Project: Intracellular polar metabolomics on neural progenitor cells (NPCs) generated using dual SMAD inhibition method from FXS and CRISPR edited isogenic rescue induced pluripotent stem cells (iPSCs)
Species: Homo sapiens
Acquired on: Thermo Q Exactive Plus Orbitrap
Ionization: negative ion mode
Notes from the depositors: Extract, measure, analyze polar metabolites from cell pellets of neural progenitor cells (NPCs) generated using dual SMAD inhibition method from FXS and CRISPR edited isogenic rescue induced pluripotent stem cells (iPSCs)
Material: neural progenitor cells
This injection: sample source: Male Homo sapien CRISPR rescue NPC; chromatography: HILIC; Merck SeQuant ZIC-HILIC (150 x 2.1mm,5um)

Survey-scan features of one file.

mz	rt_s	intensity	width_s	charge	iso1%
144.110	132	3.1e5	10	-	-
762.422	132	1.1e5	9	-	-
556.326	132	4.4e5	10	1	29
673.366	132	3.8e5	10	1	33
629.340	132	1.8e5	13	1	35
248.096	133	2.4e5	7	1	10
141.091	133	1.2e5	19	-	-
94.982	133	1.0e5	6	-	-
90.026	133	9.0e4	17	-	-
129.038	135	8.4e4	40	-	-
141.066	135	8.1e4	14	-	-
127.039	135	7.6e4	19	-	-
417.241	135	9.0e4	37	-	-
585.313	135	7.8e4	11	1	27
199.115	136	2.7e5	9	-	-
119.043	136	7.6e4	7	-	-
242.176	136	4.8e5	8	1	16
140.045	138	1.0e5	6	-	-
189.041	138	1.0e5	11	-	-
97.003	138	1.0e5	9	-	-
185.046	138	9.4e4	14	-	-
201.113	138	9.2e4	13	-	-
185.118	138	9.1e4	14	-	-
182.046	138	8.4e4	10	-	-
218.104	138	8.1e4	7	-	-
118.003	138	7.9e4	10	-	-
106.044	138	7.9e4	6	-	-
187.073	138	7.8e4	7	-	-
126.018	138	7.5e4	16	-	-
203.001	139	5.1e5	9	-	-
104.024	139	1.0e5	7	-	-
158.054	139	9.5e4	9	-	-
217.976	139	8.5e4	9	-	-
135.038	139	8.4e4	9	-	-
245.139	139	7.5e4	10	-	-
415.140	139	1.0e5	7	1	25
135.970	140	1.8e5	24	-	-
720.898	140	1.5e5	7	2	57
79.956	140	1.2e5	17	-	-
152.001	140	1.1e5	24	-	-
137.023	140	8.7e4	14	-	-
165.066	140	7.7e4	33	-	-
170.996	142	1.4e5	17	-	-
163.075	142	1.3e5	17	-	-
207.012	142	1.3e5	6	-	-
194.905	142	1.1e5	7	-	-
95.013	142	1.0e5	17	-	-
367.155	142	9.5e4	6	-	-
154.983	142	9.2e4	13	-	-
135.011	142	8.3e4	17	-	-
166.050	142	8.1e4	17	-	-
229.108	142	7.8e4	10	-	-
127.075	143	1.7e5	11	-	-
285.126	143	1.1e5	6	1	14
431.229	143	1.0e5	6	-	-
154.086	143	8.8e4	17	-	-
100.984	143	8.4e4	7	-	-
143.070	143	7.6e4	7	-	-
213.963	145	8.2e5	9	-	-
171.102	145	2.9e5	16	-	-
215.093	145	1.4e5	10	-	-
136.998	145	9.1e4	26	-	-
229.156	145	8.4e4	6	-	-
236.093	145	2.9e5	6	-	-
556.234	145	1.9e5	6	1	26
237.077	145	1.0e5	11	-	-
286.177	145	8.9e4	10	1	13
485.092	145	7.5e4	6	-	-
202.108	146	3.4e5	9	-	-
162.899	146	1.6e5	9	-	-
157.086	146	1.4e5	33	-	-
187.097	146	1.2e5	16	-	-
330.204	146	1.1e5	9	-	-
261.135	146	8.7e4	7	-	-
149.993	146	8.4e4	6	-	-
366.215	146	2.2e5	10	1	18
283.119	146	1.4e5	7	-	-
117.909	147	7.5e5	7	-	-
277.123	147	2.3e5	11	-	-
357.215	147	9.7e4	9	-	-
144.056	149	9.2e5	14	-	-
172.062	149	9.1e5	6	-	-
146.071	149	8.5e5	14	-	-
187.062	149	7.7e5	13	-	-
173.082	149	7.7e5	17	-	-
189.077	149	7.3e5	23	-	-
177.077	149	7.1e5	23	-	-
133.040	149	6.7e5	11	-	-
213.089	149	6.0e5	20	-	-
210.078	149	5.4e5	16	-	-
116.024	149	5.4e5	13	-	-
183.067	149	5.3e5	16	-	-
184.062	149	5.2e5	17	-	-
164.046	149	5.1e5	6	-	-
156.056	149	4.9e5	11	-	-
185.082	149	4.9e5	17	-	-
89.013	149	4.7e5	11	-	-
201.077	149	4.4e5	21	-	-
212.094	149	4.1e5	16	-	-
228.089	149	3.8e5	6	-	-
